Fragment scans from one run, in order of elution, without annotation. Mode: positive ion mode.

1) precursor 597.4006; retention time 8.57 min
184.892	0.044
261.139	0.081
337.115	0.028
574.395	0.075
574.908	0.034
594.412	0.043
594.913	0.019
595.309	0.026
595.367	0.055
595.399	0.063
597.401	1.000

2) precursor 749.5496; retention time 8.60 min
184.075	0.020
725.519	0.018
725.846	0.018
746.433	0.015
746.497	0.025
746.547	0.035
746.989	0.015
747.451	0.018
747.532	0.052
747.997	0.012
749.550	1.000

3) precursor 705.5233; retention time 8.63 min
184.076	0.608
185.080	0.047
226.957	0.056
365.145	0.035
702.515	0.024
703.494	0.057
705.524	1.000

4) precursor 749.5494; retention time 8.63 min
184.076	0.089
725.517	0.056
725.848	0.038
726.182	0.051
746.521	0.080
746.564	0.101
747.425	0.033
747.527	0.181
748.007	0.030
749.551	1.000

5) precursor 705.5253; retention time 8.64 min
158.968	0.044
184.077	0.923
185.079	0.046
226.955	0.069
365.142	0.034
542.449	0.038
670.469	0.057
702.536	0.043
703.460	0.042
703.505	0.072
705.525	1.000

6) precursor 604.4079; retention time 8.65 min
101.062	0.058
184.893	0.021
261.113	0.025
333.209	0.032
365.144	0.029
428.243	0.027
601.447	0.083
602.440	0.053
604.409	1.000

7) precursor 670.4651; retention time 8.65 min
117.093	0.014
389.260	0.013
622.048	0.020
623.040	0.012
640.422	0.014
641.445	0.012
667.405	0.024
667.469	0.053
667.522	0.059
667.901	0.029
668.446	0.036
668.535	0.028
668.914	0.022
670.470	1.000

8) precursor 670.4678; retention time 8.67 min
117.095	0.020
157.107	0.006
158.967	0.006
175.138	0.016
331.217	0.009
389.256	0.012
505.347	0.008
563.379	0.006
604.418	0.006
622.037	0.009
667.402	0.016
667.462	0.027
667.516	0.021
667.902	0.009
668.406	0.011
668.458	0.012
668.520	0.011
670.469	1.000

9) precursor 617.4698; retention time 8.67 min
289.948	0.016
291.944	0.015
317.178	0.040
331.960	0.040
351.969	0.019
373.970	0.015
393.979	0.067
413.983	0.059
415.978	0.047
455.995	0.049
457.992	0.021
476.000	0.083
477.999	0.133
540.015	0.319
541.018	0.015
558.027	0.126
615.444	0.050
617.470	1.000

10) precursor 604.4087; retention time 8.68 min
101.062	0.038
129.992	0.045
261.118	0.037
265.966	0.035
333.205	0.035
365.141	0.035
601.361	0.036
601.428	0.067
601.465	0.075
601.883	0.030
602.407	0.060
604.411	1.000

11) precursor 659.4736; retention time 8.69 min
117.094	0.684
175.134	0.348
184.073	0.254
233.180	0.439
305.161	0.482
331.217	0.316
389.256	0.430
447.299	0.350
448.306	0.275
505.343	0.600
563.378	0.297
621.427	0.389
656.444	0.750
656.958	0.639
657.451	0.729
657.500	1.000
657.923	0.262
659.476	0.838

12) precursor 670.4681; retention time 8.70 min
117.093	0.011
175.135	0.012
186.128	0.006
233.176	0.007
313.203	0.005
331.214	0.006
389.260	0.008
447.301	0.011
505.347	0.009
563.387	0.006
621.429	0.006
667.454	0.006
667.516	0.006
668.413	0.005
668.525	0.007
670.468	1.000

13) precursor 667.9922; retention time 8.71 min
117.093	1.000
157.107	0.272
175.136	0.864
186.128	0.362
233.179	0.236
313.205	0.312
331.213	0.214
371.246	0.216
389.259	0.519
447.303	0.515
505.340	0.354
506.354	0.154
563.387	0.402
621.429	0.246
664.457	0.190
664.491	0.207
665.440	0.392
666.430	0.286

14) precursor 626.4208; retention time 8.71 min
479.000	0.032
541.019	0.079
559.029	0.031
622.039	0.041
623.041	1.000
624.045	0.226
626.424	0.515

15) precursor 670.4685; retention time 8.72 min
117.094	0.013
175.137	0.014
313.207	0.006
331.217	0.006
389.257	0.011
447.302	0.012
505.345	0.011
563.385	0.007
621.427	0.006
670.469	1.000

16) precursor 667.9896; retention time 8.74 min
117.093	0.883
157.109	0.292
175.137	0.786
186.128	0.486
233.180	0.376
313.204	0.390
331.211	0.384
389.257	1.000
447.301	1.000
505.345	0.745
506.349	0.277
563.386	0.822
621.426	0.479
622.038	0.375
622.439	0.298
664.472	0.355
665.466	0.286
666.460	0.419

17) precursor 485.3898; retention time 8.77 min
483.348	0.035
483.388	0.026
485.390	1.000

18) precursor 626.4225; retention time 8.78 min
478.999	0.031
541.017	0.092
559.027	0.037
622.040	0.032
623.043	1.000
623.419	0.033
624.044	0.241
626.420	0.280

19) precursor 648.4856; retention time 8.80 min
99.082	0.048
117.093	0.042
175.138	0.051
207.009	0.038
226.957	0.043
264.275	0.039
297.007	0.040
337.110	1.000
338.114	0.104
623.075	0.047
645.392	0.110
645.458	0.146
645.499	0.253
645.883	0.062
645.952	0.035
646.379	0.067
646.448	0.061
646.507	0.124

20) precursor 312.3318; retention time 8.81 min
88.077	0.086
105.035	0.052
149.063	0.145
184.893	0.029
312.333	1.000

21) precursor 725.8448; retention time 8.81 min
157.105	0.027
175.137	0.038
389.255	0.039
438.292	0.040
447.303	0.052
467.322	0.048
467.820	0.035
496.831	0.031
542.493	0.027
543.504	0.028
554.387	0.026
679.470	0.031
680.473	0.035
722.398	0.030
722.486	0.034
723.406	0.045
723.492	0.075
725.845	1.000

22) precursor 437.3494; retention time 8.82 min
135.120	0.028
184.891	0.126
185.892	0.024
435.272	0.026
437.351	1.000

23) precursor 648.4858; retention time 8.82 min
184.077	0.032
264.272	0.032
337.111	1.000
338.115	0.142
459.332	0.032
603.426	0.039
622.735	0.035
623.075	0.061
623.394	0.038
644.946	0.037
645.380	0.067
645.501	0.309
645.889	0.033
645.956	0.032
646.505	0.114

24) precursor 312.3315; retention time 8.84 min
88.078	0.163
89.080	0.023
105.035	0.042
149.062	0.213
184.896	0.033
310.313	0.025
312.332	1.000

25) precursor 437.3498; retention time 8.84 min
123.123	0.025
135.121	0.027
137.135	0.028
149.100	0.038
184.893	0.099
191.182	0.029
252.881	0.027
287.242	0.043
419.331	0.032
437.349	1.000

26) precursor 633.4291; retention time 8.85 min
90.980	0.015
101.062	0.038
158.966	0.054
184.894	0.020
226.955	0.106
262.261	0.019
333.207	0.023
608.060	0.026
608.394	0.026
630.421	0.046
630.932	0.020
631.373	0.046
631.432	0.109
631.604	0.018
631.871	0.016
631.927	0.097
633.432	1.000

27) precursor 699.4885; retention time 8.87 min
117.094	0.021
175.135	0.015
184.076	0.046
226.954	0.035
261.115	0.013
311.300	0.014
313.199	0.010
331.214	0.008
349.191	0.014
401.242	0.008
447.299	0.011
505.348	0.010
617.471	0.008
696.446	0.017
697.468	0.027
697.584	0.008
697.964	0.012
699.490	1.000

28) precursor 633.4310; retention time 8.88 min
90.977	0.030
158.966	0.114
166.098	0.030
177.115	0.027
226.956	0.197
262.263	0.044
333.211	0.053
533.358	0.025
608.061	0.030
608.386	0.069
608.732	0.037
630.429	0.074
630.465	0.055
630.923	0.042
631.216	0.050
631.359	0.059
631.432	0.262
633.434	1.000

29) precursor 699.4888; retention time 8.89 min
117.094	0.014
175.138	0.013
184.077	0.028
226.957	0.016
311.303	0.014
349.193	0.009
389.258	0.008
401.235	0.009
447.302	0.017
505.344	0.010
563.387	0.010
621.431	0.010
679.469	0.008
696.459	0.009
697.473	0.018
697.530	0.008
697.971	0.016
699.490	1.000

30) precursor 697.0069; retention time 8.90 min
117.093	1.000
157.120	0.195
175.139	0.566
186.127	0.307
226.956	0.360
233.178	0.247
311.296	0.286
313.205	0.191
331.220	0.262
389.256	0.395
447.307	0.459
505.348	0.373
506.347	0.216
563.382	0.321
621.427	0.276
679.463	0.246
693.472	0.348
695.470	0.401

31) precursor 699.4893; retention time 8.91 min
117.092	0.018
175.136	0.010
184.077	0.014
226.957	0.010
233.177	0.006
389.257	0.010
447.299	0.007
505.343	0.010
563.385	0.008
621.429	0.010
679.476	0.006
697.480	0.007
699.490	1.000

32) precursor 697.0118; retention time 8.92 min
117.093	0.757
157.104	0.428
175.137	0.987
186.128	0.417
226.954	0.338
233.177	0.522
311.300	0.362
313.202	0.341
331.214	0.431
389.257	1.000
447.301	0.851
505.337	0.667
563.386	0.675
621.438	0.558
679.473	0.611
694.468	0.312
695.443	0.301
695.487	0.429

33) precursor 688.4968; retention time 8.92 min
99.082	0.172
115.077	0.167
117.092	0.409
175.137	0.446
186.128	0.206
233.178	0.289
313.207	0.216
331.219	0.203
389.260	0.350
447.297	0.596
505.347	0.366
563.385	0.275
621.425	0.269
655.946	0.207
679.473	0.209
685.488	0.177
686.461	1.000
686.965	0.789

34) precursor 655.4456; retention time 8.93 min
87.046	0.016
305.164	0.026
311.303	0.035
337.112	0.071
338.113	0.082
339.116	0.010
505.346	0.012
622.482	0.011
632.439	0.051
632.942	0.035
633.443	0.015
652.087	0.023
652.420	0.037
652.752	0.020
652.939	0.016
653.451	0.067
653.938	0.031
655.444	1.000

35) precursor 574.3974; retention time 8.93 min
184.890	0.029
261.116	0.078
337.114	0.112
365.140	0.024
571.426	0.140
572.437	0.061
574.398	1.000

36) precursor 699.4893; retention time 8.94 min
117.093	0.010
175.136	0.010
184.077	0.007
186.128	0.006
226.955	0.006
233.178	0.007
331.215	0.006
389.259	0.011
447.300	0.014
505.345	0.010
563.384	0.007
621.428	0.010
679.470	0.007
699.489	1.000

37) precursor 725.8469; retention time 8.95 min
117.094	0.022
320.865	0.022
380.253	0.046
389.250	0.049
409.273	0.042
438.297	0.026
447.299	0.030
467.316	0.041
467.815	0.031
496.337	0.044
496.846	0.029
505.347	0.023
525.360	0.028
621.422	0.034
668.513	0.023
722.481	0.032
723.493	0.038
725.844	1.000

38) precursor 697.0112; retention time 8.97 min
117.094	0.825
157.108	0.488
175.136	1.000
186.128	0.392
313.202	0.447
331.215	0.398
371.249	0.433
389.258	0.949
447.300	0.829
448.303	0.309
505.342	0.790
563.385	0.605
564.389	0.300
621.436	0.569
679.469	0.416
693.471	0.625
694.468	0.437
695.479	0.387

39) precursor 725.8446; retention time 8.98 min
186.128	0.025
320.871	0.023
371.248	0.021
380.255	0.021
409.271	0.042
438.293	0.046
447.300	0.035
467.320	0.033
496.340	0.030
505.343	0.025
525.361	0.019
525.871	0.020
554.380	0.027
621.434	0.020
679.470	0.023
699.490	0.022
723.490	0.032
725.847	1.000

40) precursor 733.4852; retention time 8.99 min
184.074	0.053
226.957	0.082
699.490	1.000
699.993	0.748
700.490	0.350
700.997	0.119
702.454	0.049
730.520	0.035
730.833	0.037
731.466	0.042
731.534	0.112

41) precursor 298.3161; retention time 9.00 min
85.104	0.048
184.893	0.162
298.314	1.000

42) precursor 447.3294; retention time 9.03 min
184.892	0.072
389.178	0.049
444.345	0.178
445.245	0.048
445.335	0.054
447.332	1.000

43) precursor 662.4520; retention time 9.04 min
101.062	0.045
184.893	0.034
252.880	0.062
320.869	0.060
388.857	0.024
622.032	0.020
642.742	0.019
658.937	0.084
659.443	0.125
659.512	0.076
659.941	0.025
660.458	0.044
660.524	0.036
662.453	1.000

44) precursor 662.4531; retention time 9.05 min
101.061	0.092
158.967	0.033
184.893	0.032
226.955	0.050
252.882	0.114
280.273	0.027
320.864	0.050
622.051	0.026
658.935	0.096
659.100	0.026
659.446	0.208
659.517	0.094
659.946	0.025
660.455	0.083
660.507	0.062
660.936	0.027
662.450	1.000

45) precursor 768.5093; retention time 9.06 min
133.088	0.048
158.966	0.033
226.956	0.287
294.947	0.027
357.286	0.026
362.930	0.057
702.468	0.039
725.502	0.045
725.858	0.037
726.178	0.034
726.511	0.034
765.024	0.085
765.457	0.050
765.519	0.082
765.919	0.037
766.027	0.076
766.543	0.038
768.507	1.000

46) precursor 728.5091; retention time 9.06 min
724.982	0.153
725.508	0.910
725.845	1.000
725.980	0.049
726.179	0.724
726.515	0.323
726.847	0.153
728.511	0.497

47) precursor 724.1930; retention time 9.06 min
117.093	0.768
380.253	0.754
409.276	0.754
438.297	1.000
447.303	0.872
467.318	0.980
467.827	0.553
496.335	0.658
496.844	0.580
505.340	0.742
525.362	0.690
563.381	0.533
621.421	0.965
679.473	0.519
720.982	0.887
721.523	0.678
721.998	0.635
722.492	0.733

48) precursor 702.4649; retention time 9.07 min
158.968	0.032
184.078	0.310
226.955	0.120
698.985	0.191
699.488	1.000
699.989	0.806
700.491	0.362
702.465	0.357

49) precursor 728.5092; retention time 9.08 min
724.981	0.144
725.510	0.769
725.845	0.850
725.984	0.037
726.180	0.654
726.514	0.278
726.848	0.129
728.512	1.000

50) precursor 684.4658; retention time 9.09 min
87.047	0.019
157.124	0.016
175.135	0.016
184.074	0.020
203.129	0.016
216.929	0.017
226.958	0.022
563.378	0.014
632.437	0.015
661.459	0.049
662.467	0.023
680.955	0.237
681.224	0.025
681.455	0.201
681.952	0.049
682.396	0.018
682.476	0.037
684.466	1.000

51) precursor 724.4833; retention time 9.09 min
117.094	0.074
175.137	0.140
389.261	0.090
409.276	0.063
438.296	0.091
447.303	0.193
467.315	0.108
496.335	0.068
505.344	0.136
563.390	0.122
621.423	0.103
622.429	0.061
679.470	0.104
680.478	0.063
720.979	0.069
721.506	0.105
722.481	0.083
724.479	1.000

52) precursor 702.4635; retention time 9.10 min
158.966	0.050
184.077	0.426
226.954	0.211
362.932	0.051
365.145	0.049
698.982	0.125
699.487	1.000
699.992	0.671
700.495	0.407
702.466	0.698

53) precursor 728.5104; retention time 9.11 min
117.093	0.012
389.260	0.013
724.981	0.052
725.509	0.306
725.845	0.356
725.983	0.017
726.179	0.266
726.513	0.124
726.847	0.053
728.511	1.000

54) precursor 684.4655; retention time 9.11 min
177.120	0.012
226.955	0.018
319.223	0.010
648.454	0.010
661.463	0.050
661.967	0.033
662.457	0.017
662.966	0.014
679.471	0.022
680.449	0.017
680.956	0.143
681.223	0.015
681.351	0.010
681.393	0.012
681.456	0.147
681.955	0.039
682.477	0.019
684.467	1.000

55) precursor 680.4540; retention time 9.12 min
87.047	0.082
337.112	0.241
338.110	0.030
339.121	0.032
365.143	0.502
366.147	0.085
389.251	0.035
537.499	0.188
538.507	0.058
621.427	0.031
661.463	0.102
661.965	0.094
662.467	0.037
677.463	0.101
677.969	0.040
678.446	0.074
678.791	0.037
680.451	1.000

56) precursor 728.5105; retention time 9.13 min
117.094	0.014
175.136	0.011
233.179	0.007
389.257	0.011
447.300	0.011
505.344	0.010
563.389	0.010
621.430	0.009
679.473	0.009
724.981	0.021
725.509	0.161
725.845	0.207
725.987	0.006
726.179	0.141
726.515	0.069
726.849	0.028
728.510	1.000

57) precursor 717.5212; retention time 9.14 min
117.093	1.000
157.108	0.300
157.125	0.338
175.136	0.515
186.128	0.328
313.205	0.313
331.218	0.353
389.259	0.837
409.275	0.316
438.297	0.355
447.300	0.970
467.316	0.350
505.344	0.755
563.388	0.558
621.426	0.526
679.474	0.541
680.463	0.354
680.949	0.305

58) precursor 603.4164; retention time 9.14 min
129.989	0.021
158.968	0.045
226.953	0.022
265.966	0.023
371.247	0.023
600.443	0.051
600.733	0.021
601.423	0.101
603.419	1.000

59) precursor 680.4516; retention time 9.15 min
85.105	0.030
158.967	0.036
200.954	0.036
270.987	0.043
337.111	0.321
338.113	0.059
365.142	0.609
366.146	0.115
447.301	0.046
537.501	0.207
538.498	0.048
661.477	0.045
661.973	0.049
676.962	0.041
677.470	0.104
677.978	0.043
678.449	0.092
680.454	1.000

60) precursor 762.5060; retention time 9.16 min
216.929	0.040
226.958	0.075
728.510	1.000
729.013	0.905
729.514	0.400
730.018	0.122
730.518	0.040
759.567	0.048
760.533	0.034

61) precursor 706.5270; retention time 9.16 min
87.045	0.057
99.081	0.051
117.094	0.117
137.110	0.055
157.125	0.069
158.969	0.072
175.135	0.074
184.077	1.000
185.079	0.059
226.955	0.243
365.140	0.109
702.963	0.413
703.472	0.381
703.547	0.149
703.972	0.110
704.474	0.071
704.550	0.089
704.627	0.047

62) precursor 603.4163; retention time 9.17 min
129.991	0.034
158.968	0.048
197.983	0.038
226.955	0.089
265.969	0.058
365.138	0.035
600.398	0.039
600.451	0.041
601.217	0.034
601.419	0.142
603.419	1.000

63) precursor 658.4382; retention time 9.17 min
85.102	0.035
226.956	0.073
252.882	0.108
320.872	0.088
337.110	0.032
519.272	0.036
655.450	0.084
655.957	0.066
656.420	0.031
656.470	0.037
658.439	1.000

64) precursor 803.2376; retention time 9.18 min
184.076	0.030
226.955	0.103
409.277	0.040
409.773	0.031
438.303	0.054
447.294	0.031
467.318	0.067
496.334	0.052
525.361	0.035
554.382	0.033
554.873	0.029
621.429	0.027
737.516	0.037
799.566	0.030
800.544	0.048
801.036	0.046
801.558	0.055
803.235	1.000

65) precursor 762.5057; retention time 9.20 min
226.957	0.089
728.510	1.000
729.013	0.833
729.513	0.373
730.011	0.146
730.514	0.041
759.577	0.052

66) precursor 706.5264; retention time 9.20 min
87.045	0.107
99.081	0.109
108.089	0.056
115.078	0.076
117.092	0.220
137.111	0.059
157.126	0.118
158.967	0.112
175.135	0.094
184.077	1.000
185.080	0.064
226.954	0.235
365.142	0.134
702.966	0.326
703.232	0.078
703.467	0.347
703.542	0.084
703.974	0.109

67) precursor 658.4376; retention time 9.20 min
89.061	0.037
90.979	0.045
158.967	0.092
177.093	0.040
184.894	0.057
226.955	0.034
252.879	0.091
320.869	0.053
388.854	0.045
451.382	0.069
655.359	0.037
655.453	0.118
655.498	0.056
655.955	0.147
656.448	0.106
658.438	1.000

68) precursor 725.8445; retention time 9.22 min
117.094	0.039
157.106	0.026
175.136	0.031
186.127	0.035
215.149	0.023
226.955	0.024
233.179	0.024
389.255	0.035
409.277	0.035
438.291	0.029
447.300	0.059
467.317	0.030
505.341	0.053
525.359	0.028
563.384	0.038
621.427	0.039
679.475	0.038
725.843	1.000

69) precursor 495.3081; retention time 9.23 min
90.979	0.024
158.968	0.045
184.892	0.033
226.955	0.023
363.203	0.010
493.333	0.020
493.669	0.012
495.308	1.000

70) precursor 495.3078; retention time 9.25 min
90.979	0.026
158.967	0.087
184.892	0.039
226.957	0.053
252.882	0.012
493.345	0.024
493.675	0.012
495.308	1.000

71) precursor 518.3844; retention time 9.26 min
184.893	0.038
226.955	0.047
249.071	0.048
261.152	0.034
270.320	0.085
305.137	0.231
361.199	1.000
362.205	0.297
363.205	0.033
417.210	0.050
417.261	0.413
418.269	0.140
419.272	0.032
451.373	0.031
473.328	0.260
474.327	0.108
515.369	0.039
516.376	0.049

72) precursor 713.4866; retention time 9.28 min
87.046	0.028
117.093	0.049
175.136	0.040
226.954	0.027
389.259	0.043
438.298	0.033
447.298	0.038
467.320	0.050
496.345	0.047
505.343	0.046
525.365	0.024
563.386	0.025
621.433	0.024
690.483	0.042
690.985	0.025
710.493	0.027
711.497	0.024
713.486	1.000

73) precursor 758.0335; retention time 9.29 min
117.093	0.025
158.964	0.009
175.135	0.012
216.927	0.011
226.956	0.026
233.183	0.012
389.256	0.010
447.300	0.023
505.342	0.017
563.382	0.010
621.426	0.008
728.505	0.018
729.010	0.015
737.505	0.010
754.496	0.014
755.581	0.011
756.511	0.017
758.033	1.000

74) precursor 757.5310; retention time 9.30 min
117.094	0.014
157.106	0.008
175.136	0.009
226.955	0.010
233.181	0.006
331.210	0.005
389.254	0.011
447.300	0.015
448.302	0.005
505.346	0.010
563.384	0.008
621.426	0.013
679.468	0.007
738.516	0.006
754.005	0.011
754.490	0.009
755.525	0.006
757.532	1.000

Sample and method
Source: Homo sapiens
MS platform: impact
This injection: extract: methanol-water (1:1); material: feces; clinical group: healthy; method: C18 reverse phase, positive ESI, Bruker Maxis Impact
Title: SEED Grants - - Fecal
Accession: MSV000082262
